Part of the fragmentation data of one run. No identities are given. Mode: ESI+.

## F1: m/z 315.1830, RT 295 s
**weak** 214.1115 129.0412 159.0916 171.0918
**medium** 188.0932 315.1834 147.0537 157.0387 145.0379 227.1248 131.0578 173.0722 209.1129 269.1763
**strong** 199.0914 213.1077 171.0564
**very strong** 187.0900

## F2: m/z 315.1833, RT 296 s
**weak** 271.1904 149.0694 147.0903 159.0911
**medium** 213.1088 171.0574 145.0376 147.0536 315.1825 188.0931 227.1235 157.0393 131.0573 209.1131 173.0706 117.0393
**strong** 199.0909
**very strong** 187.0896

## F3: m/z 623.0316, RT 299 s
**medium** 413.9696 415.9675 331.9422 541.0062 351.9502 457.9784 289.9283 287.9340 269.9217 353.9454 333.9365
**strong** 558.0143 477.9843 475.9891 393.9633 455.9820
**very strong** 623.0319 540.0036

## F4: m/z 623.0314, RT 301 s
**medium** 415.9645 331.9435 541.0067 289.9294 351.9510 457.9797 291.9248 373.9551 353.9483 333.9371
**strong** 477.9851 558.0156 475.9880 393.9630 455.9825 413.9691
**very strong** 623.0320 540.0040

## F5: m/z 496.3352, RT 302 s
**weak** 315.0761 493.2597
**medium** 496.3337 104.0735 185.0564 478.3246 493.3240 159.0557 86.0615
**very strong** 184.0505

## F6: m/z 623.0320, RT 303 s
**medium** 413.9694 415.9664 331.9427 541.0073 351.9491 289.9297 395.9587 353.9465 457.9782 287.9333 125.9626
**strong** 477.9849 558.0151 393.9629 475.9888 455.9829
**very strong** 623.0316 540.0037

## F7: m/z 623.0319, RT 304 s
**medium** 413.9699 415.9664 331.9432 541.0070 457.9803 351.9512 289.9306 353.9468 269.9220 373.9560 333.9373
**strong** 477.9850 558.0145 393.9631 475.9901 455.9833
**very strong** 623.0316 540.0034

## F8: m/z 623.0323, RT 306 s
**medium** 413.9709 415.9651 331.9424 541.0061 351.9497 289.9295 457.9790 269.9216 478.9837 395.9600 353.9467
**strong** 477.9852 558.0157 393.9630 455.9829 475.9885
**very strong** 623.0316 540.0040

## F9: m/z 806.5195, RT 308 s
**weak** 207.0784 335.2156 778.5367 804.5011 803.4610 195.0784 177.1037 211.1279 95.0535
**very strong** 806.5203

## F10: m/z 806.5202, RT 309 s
**weak** 184.0506 778.5197 804.4474 317.1947 335.2061 231.1186 313.2610
**very strong** 806.5190

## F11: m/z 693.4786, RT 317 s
**weak** 184.0504 357.1911 373.1909 690.4041 690.5322 371.1738 375.1976 357.1597 371.2108 81.0354 325.1427 313.1668
**medium** 691.4244
**very strong** 693.4759

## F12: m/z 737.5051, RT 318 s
**weak** 735.4711 223.1271 215.1042 734.4581 207.0734
**medium** 437.1860 184.0523
**very strong** 737.5052

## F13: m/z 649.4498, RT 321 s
**weak** 313.1684 647.3795 119.0543 646.4429 329.1985 207.0790 333.1898 150.0683 269.1705 173.1122 179.0813 635.4327
**medium** 184.0499 647.4314 413.2237 337.2215 633.4057
**very strong** 649.4536

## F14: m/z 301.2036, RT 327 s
**medium** 143.0587 147.0896 105.0380 134.0756 157.0777 109.0696 95.0514 185.1091 160.0964 186.1117 145.0737 135.0872 199.1266
**strong** 159.0924 131.0568 117.0395 173.1081
**very strong** 133.0731

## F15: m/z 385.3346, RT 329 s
**medium** 149.1064 109.0698 97.0681 97.0302 95.0513 293.2756 96.0466 282.3017 83.0492 103.0175 111.0855 107.0537
**strong** 292.2875 311.2974 385.3361 269.2884
**very strong** 268.2844 310.2979

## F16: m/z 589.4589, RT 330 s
**medium** 571.4490 133.0740 177.1402 259.1895 339.2582 211.1300 119.0555 215.1567 95.0494 107.0571 147.0919 558.0061 93.0352 572.4548 233.1753
**strong** 189.1422 208.1602
**very strong** 207.1541

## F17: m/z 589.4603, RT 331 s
**medium** 208.1554 215.1569 571.4508 149.1053 147.0894 133.0718 339.2577 321.2481 233.1762 547.2769 558.0191 161.1050 177.1417 203.1214 419.3269 587.3294
**strong** 189.1427
**very strong** 207.1540

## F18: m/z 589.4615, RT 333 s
**medium** 589.4533 189.1402 339.2550 547.2864 199.1268 119.0564 187.1259 215.1617 558.0175 159.0892 161.1064 123.0888 133.0652 184.0522 586.3970
**strong** 149.1045 208.1588
**very strong** 207.1535

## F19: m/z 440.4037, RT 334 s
**medium** 284.2509 438.1964 342.3215 102.0595 95.0527 107.0525 149.1073 159.0897 109.0715 173.1085 85.0274 255.1702
**strong** 341.3129 300.2769
**very strong** 340.3097 283.2502 440.3988

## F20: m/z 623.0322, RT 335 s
**medium** 413.9695 331.9430 415.9645 541.0040 351.9501 289.9298 457.9764 559.0179 290.9143 269.9208 353.9470
**strong** 477.9850 558.0145 393.9624 475.9895 455.9819
**very strong** 623.0312 540.0031

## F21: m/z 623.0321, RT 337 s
**medium** 413.9703 331.9429 415.9665 541.0051 351.9498 457.9787 289.9298 207.1540 287.9345 290.9143 311.9360
**strong** 477.9853 558.0157 475.9895 393.9630 455.9821
**very strong** 623.0319 540.0034

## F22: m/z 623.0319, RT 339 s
**medium** 413.9703 415.9656 331.9428 541.0071 351.9495 289.9294 457.9780 207.1546 373.9555 269.9225 395.9563
**strong** 477.9852 558.0148 393.9633 475.9898 455.9807
**very strong** 623.0313 540.0041

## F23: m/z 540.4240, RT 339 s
**weak** 497.3180
**medium** 284.2505 366.3262 102.0583 481.2916 121.0692 538.3193
**strong** 283.2506 341.3128 540.4255 123.0869
**very strong** 340.3113

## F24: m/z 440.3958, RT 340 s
**strong** 161.0719 397.3571 217.1775 315.2206 205.0688 159.0898
**very strong** 340.3064 105.0369 107.0541 135.0862 149.1041

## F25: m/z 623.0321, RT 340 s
**medium** 413.9707 415.9657 331.9432 541.0072 351.9506 457.9776 289.9287 353.9466 290.9144 329.9455 291.9254
**strong** 477.9849 558.0145 393.9630 475.9883 455.9820
**very strong** 623.0317 540.0037

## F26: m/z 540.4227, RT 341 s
**medium** 497.2708 256.2472 284.2525 81.0320 538.3188 102.0586 300.2754 342.3228 343.2155 109.0741
**strong** 283.2503 341.3152 123.0867 540.4196
**very strong** 340.3103

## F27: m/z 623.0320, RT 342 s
**medium** 413.9691 415.9673 331.9419 541.0067 351.9492 289.9294 457.9790 287.9340 373.9561 290.9148 395.9585
**strong** 477.9844 558.0152 393.9632 475.9893 455.9833
**very strong** 623.0317 540.0038

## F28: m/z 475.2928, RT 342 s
**weak** 420.2301 185.1088 145.0762
**medium** 419.2271 252.0366 473.3484 121.0706 95.0530 167.0414
**strong** 308.1018 137.0313 364.1656
**very strong** 251.0306 307.0974 363.1626

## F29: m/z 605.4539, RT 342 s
**weak** 163.1218 548.2324 603.3953
**medium** 547.2283 579.2534 149.1065 177.1401 519.2360 190.1452 147.0895 105.0374 95.0509 133.0751 605.4533 123.0876
**strong** 189.1416 208.1577
**very strong** 207.1544

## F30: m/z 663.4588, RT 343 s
**strong** 171.0886 145.0732 165.0266 187.1257 205.0606 661.5128 214.1462 483.3654 149.0680
**very strong** 184.0510 661.4116

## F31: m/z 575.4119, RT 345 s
**weak** 573.3345 145.0757 352.2383 184.0553
**very strong** 575.4138

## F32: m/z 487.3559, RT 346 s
**weak** 305.1422 255.2144 123.0862
**medium** 469.3290 485.1042
**very strong** 487.3562

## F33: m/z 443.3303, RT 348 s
**weak** 441.3174 171.0539 123.0859 253.1802 175.1237 187.0907
**medium** 109.0700 147.0875 137.1060 191.1577 145.0728 383.1774 133.0756 149.1061 107.0544
**strong** 440.3835 441.3844
**very strong** 443.3288

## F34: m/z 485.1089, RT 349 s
**medium** 483.3427 233.1171 405.3268
**strong** 469.3232 483.3040 437.2582 451.2735 423.3217 383.2483 452.2776
**very strong** 485.1059

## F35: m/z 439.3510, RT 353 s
**medium** 249.1692 119.0559 201.1425 204.1627 192.1606 123.0853 177.1405 109.0699
**strong** 191.1576 189.1424 205.1749 95.0512 135.0881 121.0708 149.1070 133.0728 147.0896
**very strong** 203.1595

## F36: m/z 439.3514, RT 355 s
**medium** 149.1060 109.0692 107.0530 204.1625 161.1062 249.1678 119.0555 201.1431 437.1856
**strong** 189.1421 121.0707 205.1740 135.0895 133.0723 147.0908 163.1228
**very strong** 203.1592 191.1577

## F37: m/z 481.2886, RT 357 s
**weak** 357.2188 283.2455 123.0886 119.0554 479.2102 479.2664
**medium** 356.2171 479.3064 479.3441 383.3196
**very strong** 481.2878 355.2148

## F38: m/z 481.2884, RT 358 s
**weak** 479.3517 151.0502 479.2938 159.0928 373.2231 97.0328 147.0896
**medium** 168.0402 356.2191 140.0411
**strong** 355.2146
**very strong** 481.2877

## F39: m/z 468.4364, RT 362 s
**weak** 123.0871 184.1544 128.0764 161.1112 187.1276
**medium** 369.3469 465.3430 412.3676
**strong** 311.2833 312.2876 328.3082 102.0588
**very strong** 368.3427 468.4350

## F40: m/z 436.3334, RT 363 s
**weak** 434.3171 434.2847
**medium** 280.1791
**very strong** 436.3338

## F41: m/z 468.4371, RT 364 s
**weak** 123.0119 121.0703
**medium** 328.3098 312.2836 95.0510 123.0891 466.4231 370.3517
**strong** 369.3481 102.0587
**very strong** 368.3433 311.2822 468.4375

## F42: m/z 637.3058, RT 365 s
**weak** 295.0973 189.1422
**medium** 526.1803 147.0905 469.1123 394.0818 583.2494 239.0298 338.0184
**strong** 525.1777 393.0782 337.0141 582.2453 637.3054
**very strong** 581.2422

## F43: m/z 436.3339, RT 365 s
**weak** 280.1731 179.0427
**very strong** 436.3331

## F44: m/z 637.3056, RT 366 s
**weak** 338.0177 470.1153 295.0974
**medium** 526.1796 147.0898 469.1110 583.2477 394.0818 239.0278
**strong** 525.1777 393.0779 337.0130 582.2464 637.3043
**very strong** 581.2411

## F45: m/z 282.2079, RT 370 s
**weak** 170.0709 240.2500 95.0520
**medium** 210.1092 211.1172 135.0699
**very strong** 282.2068 134.0676

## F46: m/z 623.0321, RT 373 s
**weak** 333.9382
**medium** 415.9655 413.9683 331.9434 541.0076 351.9492 457.9787 289.9295 395.9580 290.9120 269.9220
**strong** 477.9849 558.0146 393.9630 475.9887 455.9810
**very strong** 623.0305 540.0040

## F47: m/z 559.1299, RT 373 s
**weak** 284.9940 135.0877 268.9798 356.0573 73.0080 224.0413 359.0569 556.4180
**medium** 357.0561 299.0479 301.0434 227.0199 286.9960 223.0430 300.0521 557.4147 225.0468
**very strong** 559.1296

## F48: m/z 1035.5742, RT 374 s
**medium** 694.3768 709.3644 593.2828 528.2652 545.2728 936.5761 637.3033
**strong** 1003.5798 970.5818 259.1515 561.2611 489.2042 260.1562 693.3602 1004.5845
**very strong** 1035.5743 1002.5734 969.5742

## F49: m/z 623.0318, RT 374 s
**medium** 413.9708 415.9659 541.0065 331.9424 351.9497 289.9284 457.9787 290.9146 333.9381 125.9615 353.9442
**strong** 477.9856 558.0151 475.9888 393.9626 455.9824
**very strong** 623.0319 540.0038

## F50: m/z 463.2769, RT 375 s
**weak** 165.0679 163.1230 225.0246 179.0435 373.2277 187.0542 407.2096
**medium** 356.2177
**strong** 355.2134
**very strong** 463.2774

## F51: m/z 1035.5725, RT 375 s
**medium** 732.4249 765.4250 528.2717 937.5773 1004.5643
**strong** 970.5846 969.5811 259.1549 561.2681 693.3590 545.2709 489.2076 694.3668 709.3619 936.5754
**very strong** 1035.5703 1002.5735 1003.5810

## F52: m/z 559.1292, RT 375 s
**medium** 519.3058 520.3057 538.4139 358.0587 299.0494 301.0453 135.0879 539.3971 228.0230 302.0458 311.1305 209.0036 556.4031 457.3236
**strong** 357.0569 557.4146 225.0387
**very strong** 559.1288

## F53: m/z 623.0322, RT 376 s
**medium** 413.9710 415.9652 331.9432 541.0060 351.9509 457.9790 289.9291 287.9324 290.9138 269.9219 373.9550
**strong** 477.9843 558.0140 475.9889 393.9627 455.9827
**very strong** 623.0316 540.0039

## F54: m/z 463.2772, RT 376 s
**weak** 299.0476 157.0799 445.3130 131.0179 109.0703 168.0438 461.3102 107.0540 223.0453 135.0864 140.0414 137.0343
**medium** 356.2209
**strong** 355.2162
**very strong** 463.2765

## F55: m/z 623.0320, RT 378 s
**medium** 415.9651 413.9692 541.0049 331.9420 351.9504 457.9778 289.9302 373.9556 353.9458 329.9466 287.9347
**strong** 477.9851 558.0147 393.9626 475.9892 455.9819
**very strong** 623.0312 540.0035

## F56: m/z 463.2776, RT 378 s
**weak** 107.0539 460.3441 161.1114
**medium** 356.2205 168.0404 140.0474 95.0520 123.0129 70.0260 461.2869
**strong** 355.2141
**very strong** 463.2766

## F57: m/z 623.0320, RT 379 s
**medium** 415.9656 541.0063 331.9423 351.9506 457.9786 289.9299 395.9591 353.9468 290.9142 333.9387
**strong** 477.9851 558.0150 393.9627 475.9897 455.9824 413.9691
**very strong** 623.0316 540.0035

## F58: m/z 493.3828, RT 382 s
**medium** 355.2133 451.3150 452.3150 491.3715 135.0869 453.3357 125.0300 490.3451 491.4930
**strong** 491.4046
**very strong** 493.3812

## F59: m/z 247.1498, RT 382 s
**medium** 125.0593 83.0253 107.0296 189.0921
**strong** 148.0610
**very strong** 124.0572

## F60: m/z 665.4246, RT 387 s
**medium** 663.4038 491.3309 662.3063 663.4579 663.5255 409.1722 492.3315 136.0325 662.4547 576.2726 184.0514 495.2545 474.2385 622.0268 213.0896 171.0931 153.0606
**very strong** 665.4243

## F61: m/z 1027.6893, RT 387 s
**medium** 269.2097 645.4523 149.1057 561.4641 319.2118 601.4518 259.1512 271.1896 607.4670
**strong** 477.3659 255.1940 606.4584 478.3728 301.2011 315.2231
**very strong** 559.4482 605.4573 560.4518

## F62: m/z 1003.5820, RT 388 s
**medium** 515.2576 694.3679 972.5897 260.1559 529.2695 734.4356 939.6003 693.3709 968.5661 677.3681 733.4313 443.2306
**strong** 971.5885 937.5814 938.5906 259.1516
**very strong** 1003.5832 970.5826

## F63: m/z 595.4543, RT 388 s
**weak** 592.6713 350.1111 195.0802
**medium** 592.4550 311.2790 593.4232 534.2556 340.3429 592.2657 283.2504 312.3146 533.2554 593.3763
**strong** 593.2753 593.4739
**very strong** 595.4545

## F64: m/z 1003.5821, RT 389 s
**medium** 694.3713 972.5938 259.1526 489.2448 734.4312 939.5865 515.2558 529.2765 260.1573 677.3699 968.5601 969.5682
**strong** 971.5887 937.5886 938.5900 733.4290
**very strong** 1003.5836 970.5886

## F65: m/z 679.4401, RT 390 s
**weak** 424.1971 505.3444 677.4968 213.0937 677.5651 492.3371 197.0538 676.4203 379.2057 227.1085 249.0910
**medium** 677.4277 423.1939 491.3328 184.0525 211.0726 506.3509
**very strong** 679.4407

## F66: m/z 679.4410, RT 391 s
**weak** 184.0515 424.2021 213.0936 189.0907 492.3350 506.3508 676.4835 493.3332 649.3860 147.0960 300.2777 197.0578
**medium** 423.1942 491.3273 505.3430 211.0730
**strong** 677.4276
**very strong** 679.4418

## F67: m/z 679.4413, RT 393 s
**weak** 506.3677 309.1469 483.3393 676.5675 492.3343 119.0548 677.3303
**medium** 423.1950 184.0513 491.3304 505.3476 677.4976 173.1118 282.2628 676.4807 424.2003
**strong** 677.4298
**very strong** 679.4410

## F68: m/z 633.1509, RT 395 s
**weak** 284.9979 630.4080 223.0466 285.9969 374.0871 281.0333
**medium** 299.0485 286.9935 356.0597 225.0370 355.0624 361.0193 301.0473 300.0518 358.0567 631.4272
**strong** 357.0575
**very strong** 633.1490

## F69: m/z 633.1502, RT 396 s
**weak** 225.0235 300.0513 286.9978 358.0527 630.4039 631.4558 285.9997 268.9791
**medium** 223.0446 355.0608 301.0496 299.0478 356.0590 284.9962 225.0441 224.0462
**strong** 357.0600
**very strong** 633.1496

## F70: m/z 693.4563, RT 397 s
**weak** 690.5454 227.1110 125.0659 560.3625 209.0591 438.2076 690.4896 147.0925 691.5229 645.4546 627.4377 483.3578
**medium** 505.3487 691.4500 437.2086 506.3531 211.0733
**very strong** 693.4568

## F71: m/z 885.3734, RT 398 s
**medium** 690.2481 455.1001 571.1616 120.0594 576.2701 495.1292 650.2162 377.0504 515.2434
**strong** 807.3272 689.2449 768.2969 649.2130 575.2645 808.3281
**very strong** 885.3731 119.0549 767.2922

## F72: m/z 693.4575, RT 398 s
**medium** 437.2137 184.0487 691.4767 211.0752 628.4452 383.3287 465.2483 562.3749 690.4465 227.1087 690.6160 147.0894 506.3455 600.4370
**strong** 505.3507 627.4431 690.5002
**very strong** 693.4587

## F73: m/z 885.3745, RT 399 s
**medium** 650.2145 377.0477 571.1639 91.0191 769.2983 455.0986 729.2805 515.2394
**strong** 807.3248 575.2639 689.2450 768.2963 649.2131 808.3290 690.2484
**very strong** 885.3741 119.0548 767.2941

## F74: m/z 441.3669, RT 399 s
**medium** 191.1575 149.0700 189.1411 233.1709 235.1512 133.0746 147.0899 135.0528 149.1078 161.1062 95.0517 123.0879 173.1087 288.2280 189.1058
**strong** 287.2237
**very strong** 441.3652 439.3504

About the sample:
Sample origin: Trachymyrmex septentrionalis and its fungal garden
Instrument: impact HD
Run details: extract: dichloromethane:methanol 2:1; latitude and longitude as deposited: 39.78 N, 74.63 W; material: fungus garden
Dataset: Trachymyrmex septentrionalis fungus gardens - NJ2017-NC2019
